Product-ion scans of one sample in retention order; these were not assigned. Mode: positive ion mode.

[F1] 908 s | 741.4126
```
(335.1401 100);
(317.1272 17);
(336.1448 17);
(318.1333 6);
(401.3348 6);
(130.0630 6);
(148.0721 4);
(305.1284 4);
(383.3329 3);
(389.2383 3);
(411.1753 3);
(424.3120 3);
(739.2840 3);
(307.1520 3)
```

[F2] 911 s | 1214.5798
```
(1214.5830 100);
(118.0592 10);
(388.2452 2);
(104.1091 2);
(260.1613 1);
(476.1725 1);
(805.4841 1);
(567.1939 1);
(484.0937 1);
(418.1570 1);
(441.2198 1);
(712.3118 1);
(1186.5870 1);
(524.3373 1)
```

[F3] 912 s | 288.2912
```
(288.2924 100);
(106.0682 32);
(286.2805 2);
(108.0694 2);
(107.0514 2);
(105.0633 2);
(272.0959 2);
(140.0494 2);
(257.1226 2);
(280.8654 2);
(104.0487 2);
(133.1040 2);
(177.0637 2);
(271.1222 2)
```

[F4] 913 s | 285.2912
```
(105.0678 100);
(91.0507 91);
(268.0845 83);
(129.0702 74);
(240.2316 72);
(97.0594 67);
(120.0389 62);
(168.0635 62);
(94.0572 56);
(104.0486 54);
(144.0779 49);
(122.0324 46);
(150.0366 43);
(268.1716 43)
```

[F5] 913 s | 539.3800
```
(539.3832 100);
(383.1429 14);
(401.1539 12);
(537.2589 10);
(501.1751 6);
(275.1211 5);
(109.0534 5);
(429.2095 4);
(271.1511 4);
(402.1498 4);
(519.1650 4);
(505.1705 4);
(446.2191 4);
(522.1563 4)
```

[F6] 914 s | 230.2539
```
(110.0611 100);
(115.0516 51);
(105.0787 23);
(97.0620 14);
(112.0422 13);
(127.0226 12);
(107.0445 11);
(121.0679 10);
(143.0657 10);
(123.0407 9);
(110.9590 7);
(60.8991 6);
(125.0092 6);
(134.0186 5)
```

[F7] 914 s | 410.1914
```
(354.2527 100);
(106.0701 83);
(392.1848 58);
(130.0635 54);
(337.2554 52);
(394.1902 51);
(105.0692 48);
(355.2719 48);
(259.0939 45);
(303.1432 42);
(109.1039 41);
(117.0543 37);
(271.1216 34);
(359.1794 34)
```

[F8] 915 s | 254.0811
```
(114.0427 100);
(117.0592 96);
(91.0522 72);
(104.0876 57);
(95.0845 53);
(107.0423 51);
(167.0695 50);
(112.0950 47);
(105.0663 45);
(116.0533 45);
(160.0938 44);
(103.0549 40);
(110.0291 40);
(128.0565 37)
```

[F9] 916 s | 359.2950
```
(359.3003 100);
(341.2780 91);
(91.0509 30);
(105.0666 25);
(342.2824 21);
(323.2774 20);
(121.0969 20);
(119.0876 19);
(109.1016 18);
(340.1881 18);
(326.1779 17);
(107.0870 17);
(300.1884 17);
(343.1024 16)
```

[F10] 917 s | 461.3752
```
(461.3683 100);
(110.0592 24);
(459.2492 7);
(443.2224 5);
(293.1251 5);
(445.2270 5);
(426.2534 5);
(444.2662 4);
(121.0911 4);
(335.1473 4);
(103.0530 4);
(344.2104 4);
(122.0956 4);
(286.1373 4)
```

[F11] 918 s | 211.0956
```
(115.0543 100);
(140.0474 28);
(98.0587 11);
(116.0542 5);
(93.0562 4);
(128.0670 4);
(108.0798 4);
(123.1096 4);
(113.0299 4);
(114.0998 3);
(121.0698 3);
(138.1270 3);
(139.0449 3);
(97.0064 3)
```

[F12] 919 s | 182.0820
```
(126.0580 100);
(111.0881 62);
(134.0599 56);
(104.0759 49);
(135.0883 47);
(141.0608 46);
(138.0803 28);
(98.0077 27);
(106.1186 25);
(106.0766 22);
(109.0981 21);
(96.0493 17);
(96.0971 13)
```

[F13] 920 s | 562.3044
```
(562.3101 100);
(421.2051 28);
(560.3682 20);
(420.2172 19);
(560.2537 13);
(404.2175 12);
(434.2155 11);
(405.1866 9);
(544.2936 8);
(430.2258 7);
(423.2066 7);
(416.2047 7);
(435.2030 7);
(107.0537 7)
```

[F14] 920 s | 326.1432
```
(264.0828 100);
(310.0911 82);
(280.1367 58);
(324.1072 57);
(282.0973 51);
(286.1739 40);
(292.0796 26);
(311.0905 25);
(308.1186 25);
(263.0818 22);
(281.1010 20);
(265.0858 20);
(106.0664 18);
(309.1075 13)
```

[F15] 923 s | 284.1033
```
(140.0475 100);
(284.1072 70);
(167.0581 15);
(265.1755 11);
(97.0199 7);
(282.1014 7);
(133.0390 5);
(238.1007 5);
(99.0205 5);
(105.0223 5);
(106.0575 4);
(105.0783 4);
(108.0757 4);
(125.0514 4)
```

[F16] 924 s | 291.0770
```
(106.0654 100);
(258.1537 81);
(263.0875 64);
(107.0678 40);
(289.2888 19);
(275.1604 16);
(261.0713 15);
(264.0780 11);
(94.0612 11);
(271.0716 11);
(128.0395 11);
(261.1629 10);
(224.0195 10);
(148.0675 10)
```

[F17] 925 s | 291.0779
```
(106.0650 100);
(289.2976 23);
(258.1518 18);
(263.0889 18);
(117.0595 14);
(92.0473 13);
(119.0646 11);
(107.0681 10);
(264.0741 8);
(289.0931 8);
(108.0726 8);
(256.1694 7);
(118.0625 7);
(151.0435 7)
```

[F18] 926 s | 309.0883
```
(106.0639 100);
(107.0690 22);
(309.0842 17);
(99.0779 11);
(292.1846 10);
(115.0767 7);
(291.1064 6);
(263.0822 5);
(307.1510 5);
(157.1235 5);
(290.1550 5);
(293.2134 5);
(119.0635 5);
(122.0565 5)
```

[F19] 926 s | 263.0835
```
(263.0802 100);
(106.0734 55);
(110.1107 31);
(91.0540 29);
(126.0258 29);
(108.0502 28);
(261.0793 24);
(105.0839 21);
(121.0728 19);
(109.0246 16);
(109.1144 16);
(180.0820 11);
(95.0736 9);
(165.0569 7)
```

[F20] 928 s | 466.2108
```
(142.0651 100);
(160.0776 38);
(115.0527 20);
(143.0681 10);
(430.2959 7);
(161.0779 3);
(307.1483 3);
(183.0928 3);
(325.0745 2);
(116.0599 2);
(318.1352 2);
(448.2994 2);
(106.0658 2);
(431.3009 2)
```

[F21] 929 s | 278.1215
```
(118.0643 100);
(91.0479 58);
(260.1086 43);
(261.1265 26);
(117.0593 21);
(119.0692 16);
(115.0515 12);
(120.0796 12);
(258.0957 12);
(259.1840 12);
(105.0704 11);
(141.1018 7);
(106.9950 6);
(90.0418 6)
```

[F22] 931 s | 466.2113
```
(142.0652 100);
(160.0770 36);
(115.0530 13);
(143.0694 10);
(161.0782 4);
(307.1443 3);
(116.0562 1);
(318.1358 1);
(183.0921 1)
```

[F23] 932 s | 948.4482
```
(467.2151 100);
(466.2101 80);
(468.2171 40);
(488.1892 22);
(319.1415 16);
(160.0752 14);
(469.2098 10);
(307.1385 10);
(320.1497 8);
(321.1364 6);
(142.0753 6);
(161.0791 6);
(301.1331 6);
(302.1482 5)
```

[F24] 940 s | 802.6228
```
(339.2690 100);
(410.3274 98);
(375.2903 73);
(411.3283 60);
(340.2727 55);
(376.2939 40);
(786.5981 34);
(357.2792 33);
(358.2819 21);
(785.5923 19);
(393.3014 13);
(321.2570 12);
(787.6000 10);
(412.3311 8)
```

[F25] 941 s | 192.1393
```
(119.0486 100);
(91.0512 58);
(120.0502 13);
(92.0495 6);
(106.0612 3);
(192.1354 2);
(100.0810 2);
(105.0843 2);
(116.0462 2);
(174.0554 1)
```

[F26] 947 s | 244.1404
```
(103.0501 100);
(115.0527 46);
(91.0513 42);
(130.0671 34);
(144.0773 14);
(106.0732 13);
(116.0499 13);
(105.0574 12);
(111.0785 11);
(92.0556 9);
(134.0499 9);
(109.0525 9);
(120.0668 9);
(141.0579 8)
```

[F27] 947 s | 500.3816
```
(117.0911 100);
(483.3487 94);
(110.0644 62);
(291.2197 52);
(309.2247 44);
(498.2314 44);
(484.3482 31);
(361.1869 29);
(463.2349 28);
(368.2608 27);
(106.0673 25);
(369.2274 19);
(342.1507 19);
(286.0926 17)
```

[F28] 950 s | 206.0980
```
(129.0424 100);
(128.0503 76);
(103.0523 34);
(105.0759 32);
(178.0744 32);
(110.0586 19);
(152.0618 17);
(117.0619 15);
(153.0921 15);
(106.0596 14);
(109.0413 14);
(94.0526 13);
(121.0710 13);
(204.0765 13)
```

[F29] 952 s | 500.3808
```
(306.1338 100);
(339.1357 94);
(117.0905 53);
(275.1157 45);
(257.1069 38);
(483.3523 34);
(340.1377 27);
(307.1383 25);
(291.2173 11);
(322.1342 11);
(500.3751 10);
(256.1027 9);
(278.0987 8);
(484.3619 8)
```

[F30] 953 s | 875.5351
```
(307.1460 100);
(308.1468 75);
(467.2216 59);
(466.2096 36);
(309.1465 32);
(468.2214 25);
(289.1333 19);
(488.1909 15);
(290.1449 8);
(271.1236 8);
(342.2296 8);
(305.1254 7);
(747.8060 7);
(267.0955 5)
```

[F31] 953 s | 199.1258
```
(115.0517 100);
(128.0587 53);
(121.0809 29);
(107.0656 28);
(103.0559 23);
(129.0611 22);
(122.0805 20);
(124.1062 17);
(116.0597 16);
(169.0725 15);
(121.9588 13);
(139.0825 12);
(155.0614 12);
(117.0754 12)
```

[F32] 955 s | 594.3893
```
(594.3909 100);
(157.0842 6);
(324.1564 5);
(292.0975 5);
(307.0768 5);
(282.2075 4);
(575.2286 4);
(288.1700 4);
(375.1332 4);
(433.2016 4);
(340.1141 3);
(295.1298 3);
(592.3045 3);
(297.1973 3)
```

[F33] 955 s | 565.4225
```
(511.3954 100);
(529.3976 74);
(369.1273 53);
(565.4176 50);
(547.4144 45);
(399.1358 43);
(463.1810 32);
(323.1186 27);
(512.3982 27);
(445.1923 26);
(269.1057 23);
(409.1425 22);
(530.4088 22);
(299.1227 22)
```

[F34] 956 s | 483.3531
```
(323.1381 100);
(481.2932 42);
(345.1263 18);
(324.1431 18);
(301.1221 17);
(146.0646 15);
(278.1418 14);
(106.0658 14);
(424.2616 12);
(450.2148 12);
(351.1294 11);
(271.1172 11);
(343.1799 11);
(368.1849 11)
```

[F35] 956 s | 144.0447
```
(112.0184 100);
(113.0320 35);
(116.0588 21);
(126.0282 19);
(115.0777 9)
```

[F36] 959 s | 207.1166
```
(119.0312 100);
(96.0054 92);
(120.0477 54);
(133.0449 53);
(106.0370 52);
(164.0119 49);
(97.0589 48);
(131.0665 46);
(101.0941 44);
(149.0720 43);
(178.0372 40);
(110.0153 36);
(165.0291 35);
(121.0682 32)
```

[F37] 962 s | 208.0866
```
(115.0558 100);
(91.0511 86);
(97.0059 64);
(123.9967 60);
(120.0408 46);
(125.0084 44);
(95.9958 43);
(119.0369 36);
(104.0460 26);
(116.0624 22);
(121.0349 21);
(148.0265 20);
(105.0851 20);
(111.0682 20)
```

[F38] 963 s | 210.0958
```
(115.0535 100);
(140.0482 24);
(116.0562 15);
(91.0520 8);
(117.0544 6);
(168.0745 5);
(141.0538 5);
(113.0404 4);
(139.0574 4);
(169.0802 4);
(142.0578 4);
(114.0428 3);
(111.0399 2);
(105.0630 2)
```

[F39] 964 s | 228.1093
```
(91.0497 100);
(117.0562 63);
(210.0895 30);
(116.0548 12);
(107.0474 11);
(211.0925 10);
(92.0516 10);
(165.0757 8);
(115.0493 7);
(166.0641 7);
(104.0497 6);
(106.0669 6);
(105.0627 5);
(118.0554 5)
```

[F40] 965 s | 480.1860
```
(174.0560 100);
(156.0495 77);
(478.3417 64);
(142.0659 44);
(307.1429 25);
(115.0529 23);
(464.1651 23);
(160.0778 16);
(269.1035 15);
(460.1554 13);
(287.0979 13);
(463.2138 13);
(279.1250 12);
(282.1093 12)
```

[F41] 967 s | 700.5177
```
(700.5137 100);
(98.0942 3);
(336.1548 2);
(698.2777 1);
(271.1255 1);
(419.1653 1);
(378.1722 1);
(394.1379 1);
(107.0474 1);
(295.0624 1);
(697.4008 1);
(521.1873 1);
(516.1721 1);
(343.2408 1)
```

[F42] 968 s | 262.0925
```
(126.0365 100);
(262.0893 78);
(99.0226 41);
(97.0079 14);
(127.0421 13);
(128.0365 10);
(95.0797 8);
(98.0082 8);
(106.0754 8);
(118.0608 7);
(103.0949 5);
(113.0277 5);
(91.0496 5);
(105.0511 4)
```

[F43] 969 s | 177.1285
```
(121.0619 100);
(99.0466 22);
(104.0624 22);
(115.0487 19);
(95.0785 19);
(94.9805 18);
(118.0620 16);
(91.0521 14);
(89.0368 11);
(102.8599 4)
```

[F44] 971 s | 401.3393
```
(399.3466 100);
(401.3417 93);
(384.2158 69);
(370.2453 67);
(106.0647 64);
(383.3350 63);
(382.2290 52);
(107.0886 38);
(340.1898 31);
(383.1310 28);
(339.1418 27);
(385.2413 25);
(385.3185 25);
(327.1794 25)
```

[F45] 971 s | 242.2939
```
(133.0769 100);
(107.0483 91);
(91.0519 54);
(108.0394 48);
(125.0904 46);
(122.0910 44);
(93.0694 38);
(117.0659 35);
(139.0483 34);
(106.0669 33);
(129.0629 33);
(111.0710 32);
(109.0112 31);
(119.0448 31)
```

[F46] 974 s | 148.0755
```
(106.0624 100);
(92.5612 20);
(54.4783 19)
```

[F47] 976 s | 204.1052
```
(106.0621 100);
(93.0537 30);
(103.0608 29);
(116.0505 27);
(148.0789 26);
(115.0509 26);
(101.0376 24);
(117.0716 24);
(133.0621 24);
(204.1020 24);
(91.0477 24);
(107.0677 21);
(108.0510 21);
(155.0618 20)
```

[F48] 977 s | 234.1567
```
(106.0671 100);
(109.0992 26);
(107.0768 18);
(121.0671 18);
(108.0762 13);
(141.0704 13);
(129.0636 12);
(135.1152 11);
(103.0378 10);
(94.0599 10);
(120.9988 5);
(156.0135 4);
(124.1363 3)
```

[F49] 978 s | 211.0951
```
(115.0550 100);
(140.0497 48);
(169.0771 25);
(116.0547 16);
(211.0939 14);
(168.0693 14);
(141.0547 11);
(142.0640 9);
(139.0545 8);
(167.0621 8);
(193.0804 6);
(114.0424 4);
(113.0377 4);
(166.0617 4)
```

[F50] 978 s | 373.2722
```
(355.2631 100);
(356.2714 32);
(357.2787 15);
(105.0600 10);
(339.2648 10);
(107.0929 9);
(337.2392 9);
(142.0619 9);
(119.0842 9);
(313.2100 8);
(371.1362 7);
(319.2394 7);
(134.0978 7);
(106.0623 7)
```

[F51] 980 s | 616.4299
```
(616.4291 100);
(382.1737 32);
(385.2473 19);
(326.1711 18);
(265.1383 16);
(302.2237 14);
(614.3911 14);
(268.1566 13);
(297.1260 13);
(480.1802 12);
(316.1040 11);
(583.2220 11);
(288.2939 11);
(426.1807 11)
```

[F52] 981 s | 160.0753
```
(102.0893 100);
(115.0569 54);
(105.0694 44);
(103.0829 19);
(113.0350 19);
(128.0400 15)
```

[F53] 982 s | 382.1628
```
(366.2048 100);
(142.0624 80);
(287.1081 54);
(269.1091 53);
(105.0651 50);
(106.0596 45);
(323.2581 45);
(291.1975 44);
(129.0731 42);
(275.1193 42);
(325.1669 41);
(347.2802 39);
(380.2394 38);
(310.2250 34)
```

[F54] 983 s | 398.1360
```
(382.3123 100);
(343.2584 30);
(396.3239 21);
(325.2468 17);
(272.1991 15);
(344.2753 14);
(271.2095 12);
(380.1811 11);
(361.2841 10);
(98.0884 9);
(383.3054 8);
(94.0657 8);
(323.2701 7);
(117.0617 7)
```

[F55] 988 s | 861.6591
```
(454.3735 100);
(382.3102 97);
(453.3722 89);
(383.3177 85);
(437.3462 70);
(436.3476 57);
(401.3265 36);
(400.3199 31);
(455.3757 27);
(384.3169 25);
(438.3476 24);
(419.3341 15);
(418.3363 11);
(402.3192 9)
```

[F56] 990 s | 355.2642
```
(355.2640 100);
(105.0702 11);
(119.0824 9);
(107.0838 8);
(337.2553 4);
(91.0501 4);
(117.0689 3);
(95.0821 3);
(145.1058 3);
(261.1833 2);
(131.0873 2);
(133.1038 2);
(319.2474 2);
(109.1020 2)
```

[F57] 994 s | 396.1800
```
(396.1792 100);
(340.1545 60);
(310.1100 19);
(341.1577 17);
(378.1693 15);
(322.1474 12);
(268.0922 11);
(284.1295 10);
(311.1151 8);
(394.3095 7);
(379.1749 6);
(282.1126 6);
(368.1928 6);
(354.1664 6)
```

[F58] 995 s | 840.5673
```
(432.2794 100);
(431.2793 83);
(433.2768 60);
(840.5631 18);
(434.1865 14);
(435.1997 10);
(436.3326 10);
(449.2764 9);
(278.1098 6);
(418.3333 5);
(272.2047 4);
(106.0569 4);
(415.3192 4);
(432.7775 4)
```

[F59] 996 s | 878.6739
```
(863.6506 100);
(382.3159 97);
(381.3120 81);
(862.6455 78);
(400.3273 71);
(471.3861 67);
(418.3366 66);
(470.3845 56);
(355.2616 52);
(417.3354 39);
(356.2666 38);
(363.2978 37);
(364.3080 35);
(399.3210 34)
```

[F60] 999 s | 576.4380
```
(558.4257 100);
(576.4348 51);
(540.4198 48);
(559.4291 46);
(145.1307 17);
(541.4268 10);
(560.4318 6);
(321.2530 5);
(397.2863 5);
(128.1006 4);
(373.2696 4);
(114.0874 3);
(143.1174 3);
(339.2625 3)
```

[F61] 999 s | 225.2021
```
(100.1072 100);
(95.0752 53);
(130.0686 43);
(113.0721 42);
(102.0264 39);
(143.1214 34);
(93.0641 32);
(105.0692 32);
(100.0250 13);
(171.8885 10)
```

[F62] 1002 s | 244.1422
```
(129.0677 100);
(115.0522 81);
(128.0598 80);
(156.0804 44);
(141.0672 25);
(103.0538 22);
(116.0500 18);
(142.0646 14);
(155.0641 12);
(212.1319 11);
(131.0747 10);
(107.0485 9);
(184.0859 9);
(91.0534 9)
```

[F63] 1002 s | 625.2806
```
(142.0660 100);
(283.1189 69);
(319.1519 59);
(607.4145 50);
(301.1352 40);
(623.3157 38);
(289.1253 34);
(591.4212 34);
(573.4063 32);
(326.1712 28);
(592.4001 28);
(160.0825 28);
(320.1450 28);
(466.1950 27)
```

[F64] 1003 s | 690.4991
```
(673.4675 100);
(674.4854 50);
(307.2096 30);
(365.2583 27);
(423.2982 23);
(675.4791 19);
(481.3425 15);
(424.3025 13);
(688.3453 13);
(394.1597 12);
(337.1555 12);
(687.3399 10);
(445.2066 10);
(355.2611 9)
```

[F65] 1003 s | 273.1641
```
(273.1629 100);
(271.1930 13);
(107.0781 11);
(91.0484 10);
(121.0721 9);
(255.2105 7);
(258.1505 6);
(106.0584 6);
(117.0756 5);
(256.0792 5);
(131.0468 4);
(156.0853 4);
(257.1194 4);
(110.1162 4)
```

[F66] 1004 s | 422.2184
```
(280.1207 100);
(371.2559 37);
(132.0779 15);
(281.1229 12);
(105.0681 11);
(355.2651 9);
(420.3152 7);
(274.1818 7);
(402.2593 6);
(405.2074 6);
(406.1853 5);
(106.0657 5);
(262.1256 5);
(377.1779 4)
```

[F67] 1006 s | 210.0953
```
(115.0552 100);
(91.0502 32);
(140.0491 12);
(116.0563 11);
(89.0334 6);
(117.0561 6);
(92.0518 5);
(169.0713 4);
(114.0440 4);
(95.0431 4);
(135.0910 3);
(168.0613 3);
(128.0657 3);
(107.0419 3)
```

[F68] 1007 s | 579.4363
```
(525.4124 100);
(437.1808 35);
(543.4288 33);
(561.4286 28);
(526.3972 27);
(455.3683 23);
(301.1288 23);
(562.4239 21);
(270.1060 21);
(130.0630 20);
(577.3276 19);
(419.1916 16);
(563.4274 15);
(271.1133 14)
```

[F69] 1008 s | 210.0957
```
(115.0516 100);
(91.0499 46);
(140.0512 15);
(117.0523 15);
(169.0752 9);
(107.0652 8);
(142.0688 8);
(116.0564 8);
(165.0654 7);
(114.0889 7);
(94.0572 6);
(113.0422 6);
(132.0492 5);
(141.0609 4)
```

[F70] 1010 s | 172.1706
```
(116.1104 100);
(117.1022 46);
(130.1563 41);
(100.0745 13);
(128.0367 12);
(102.0448 11);
(94.8974 8);
(148.9136 4);
(113.0827 3)
```

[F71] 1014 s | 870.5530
```
(436.3380 100);
(450.3278 60);
(467.3450 60);
(321.2627 54);
(437.3613 46);
(339.2667 40);
(437.2242 37);
(365.1469 36);
(353.2495 35);
(424.2360 35);
(438.2117 32);
(438.3378 31);
(348.7082 29);
(418.3266 29)
```

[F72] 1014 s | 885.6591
```
(437.3396 100);
(436.3400 85);
(401.3185 73);
(400.3215 63);
(439.3545 35);
(402.3260 32);
(438.3597 32);
(450.3096 31);
(453.1817 27);
(438.1981 26);
(322.2604 24);
(419.3316 22);
(677.2841 21);
(421.1767 20)
```

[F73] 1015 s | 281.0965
```
(263.1174 100);
(140.0483 84);
(249.0650 58);
(250.0679 41);
(167.0541 38);
(264.1221 37);
(168.0634 33);
(107.0770 26);
(95.0850 21);
(120.0741 20);
(106.0618 17);
(184.0837 16);
(279.0958 16);
(91.0547 15)
```

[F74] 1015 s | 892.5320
```
(488.2656 100);
(446.2863 83);
(447.2588 75);
(865.5248 62);
(451.1617 61);
(597.4009 53);
(427.2210 52);
(361.1599 50);
(366.2272 49);
(373.1584 49);
(885.2728 49);
(515.0901 47);
(318.0954 45);
(381.3001 45)
```

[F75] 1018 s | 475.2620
```
(473.2944 100);
(334.1502 78);
(337.1908 58);
(312.1459 57);
(105.0646 52);
(342.1519 47);
(460.2003 41);
(458.1877 38);
(111.0493 36);
(472.3381 35);
(439.2485 33);
(330.1549 32);
(335.1570 30);
(319.1604 27)
```

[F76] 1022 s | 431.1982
```
(414.3025 100);
(105.0720 56);
(413.1693 51);
(132.0370 44);
(106.0683 41);
(294.1281 32);
(327.2255 31);
(395.2138 30);
(104.0462 29);
(287.1174 29);
(264.1396 28);
(429.2831 27);
(91.0522 26);
(299.1141 25)
```

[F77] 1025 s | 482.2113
```
(480.2198 100);
(106.0613 89);
(105.0643 87);
(118.0625 81);
(479.3410 78);
(466.2134 77);
(142.0654 73);
(107.0435 66);
(349.1178 64);
(334.2191 61);
(299.1223 58);
(464.1831 56);
(370.2759 55);
(449.1689 53)
```

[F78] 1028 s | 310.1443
```
(91.0502 100);
(182.0921 76);
(291.1358 74);
(255.1220 56);
(278.1248 56);
(295.1840 54);
(292.2330 50);
(290.2238 48);
(139.1293 47);
(119.0794 46);
(95.0823 45);
(148.0999 45);
(152.1154 41);
(257.1881 41)
```

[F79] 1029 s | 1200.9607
```
(359.2959 100);
(789.6266 54);
(790.6282 29);
(360.2978 28);
(806.6485 15);
(341.2820 9);
(791.6288 9);
(807.6528 8);
(417.2948 6);
(412.3432 4);
(377.3027 4);
(811.6105 3);
(361.3024 3);
(808.6578 3)
```

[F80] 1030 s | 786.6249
```
(359.2948 100);
(341.2835 25);
(360.2964 15);
(374.2983 5);
(377.2997 5);
(356.2942 5);
(771.6218 4);
(342.2834 3);
(323.2723 3);
(357.2966 2);
(121.0991 2);
(395.3100 2);
(339.2720 2);
(259.2007 2)
```

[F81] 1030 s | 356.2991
```
(341.2769 100);
(105.0675 54);
(109.0990 41);
(107.0816 31);
(91.0483 29);
(339.2768 28);
(144.0891 21);
(321.2887 20);
(318.1361 20);
(336.1724 19);
(301.2468 19);
(119.0948 15);
(100.0698 15);
(110.0485 13)
```

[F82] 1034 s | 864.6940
```
(471.3841 100);
(382.3132 90);
(470.3809 62);
(381.3163 48);
(848.6746 43);
(399.3354 34);
(849.6794 29);
(400.3274 28);
(474.1887 28);
(472.3304 23);
(473.2628 22);
(418.3464 22);
(419.3383 22);
(473.1702 21)
```

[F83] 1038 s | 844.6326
```
(450.3224 100);
(451.3263 99);
(414.3013 55);
(415.3033 54);
(432.3109 27);
(433.3160 20);
(452.3294 15);
(339.2669 14);
(340.2722 11);
(416.3055 9);
(321.2565 8);
(322.2633 6);
(434.3192 4);
(453.3352 3)
```

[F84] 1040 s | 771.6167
```
(359.2966 100);
(341.2878 52);
(765.7782 33);
(342.2911 20);
(377.3043 18);
(343.2658 18);
(379.2410 11);
(378.2133 10);
(323.2846 7);
(325.2365 7);
(360.2999 7);
(361.2671 7);
(360.1898 6);
(752.5752 6)
```

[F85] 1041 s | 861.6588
```
(451.3253 100);
(450.3240 82);
(415.3035 62);
(414.3000 60);
(452.3296 30);
(416.3082 14);
(433.3164 13);
(339.2679 11);
(432.3113 10);
(340.2709 10);
(845.6403 10);
(847.6677 8);
(472.3029 7);
(846.6392 7)
```

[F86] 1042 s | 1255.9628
```
(450.3222 100);
(861.6567 61);
(844.6307 50);
(414.3018 43);
(432.3116 42);
(862.6595 34);
(451.3245 33);
(845.6307 27);
(359.2949 17);
(806.6536 12);
(415.3038 12);
(433.3128 12);
(863.6630 11);
(412.3405 7)
```

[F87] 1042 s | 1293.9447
```
(414.3014 100);
(899.6361 96);
(450.3224 62);
(432.3122 58);
(900.6394 55);
(415.3035 30);
(451.3260 20);
(901.6439 17);
(433.3146 17);
(416.3056 5);
(902.6478 5);
(844.6314 4);
(434.3255 3);
(452.3276 3)
```

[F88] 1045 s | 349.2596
```
(301.1319 100);
(106.0577 55);
(287.1217 44);
(143.0769 43);
(330.1304 39);
(269.1035 34);
(264.0940 33);
(312.1630 30);
(333.3080 30);
(274.1296 30);
(319.1555 30);
(307.1824 28);
(97.0606 25);
(271.1976 24)
```

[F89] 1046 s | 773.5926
```
(343.2653 100);
(361.2772 61);
(325.2551 54);
(362.2795 35);
(344.2667 27);
(773.5871 20);
(396.3135 15);
(253.1942 15);
(326.2627 15);
(307.2443 15);
(359.2885 14);
(756.5881 13);
(341.2857 12);
(308.2449 9)
```

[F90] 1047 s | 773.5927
```
(343.2628 100);
(361.2782 82);
(325.2524 42);
(344.2666 37);
(271.2051 32);
(362.2736 25);
(359.2928 25);
(307.2359 23);
(396.3109 20);
(342.2831 16);
(773.5869 13);
(757.5618 12);
(380.2267 12);
(326.2600 12)
```

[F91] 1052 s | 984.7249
```
(535.4156 100);
(499.3857 52);
(517.4068 43);
(536.4168 39);
(537.4085 33);
(500.3909 32);
(557.3986 28);
(518.4073 28);
(590.1980 12);
(431.1332 12);
(399.1567 12);
(466.3181 12);
(458.3923 11);
(592.3980 11)
```

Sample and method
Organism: Bacillus tequilensis
MS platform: micrOTOF-Q II
Preparation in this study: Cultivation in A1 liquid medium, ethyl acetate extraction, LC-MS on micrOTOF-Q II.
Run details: method: micrOTOF-Q II; strain: BRB-191; extract: ethyl acetate; material: bacterial culture extract; medium: A1 liquid medium
Dataset: Marine Bacteria from Sao / Brazil
Tags: Marine, Bacteria
Repository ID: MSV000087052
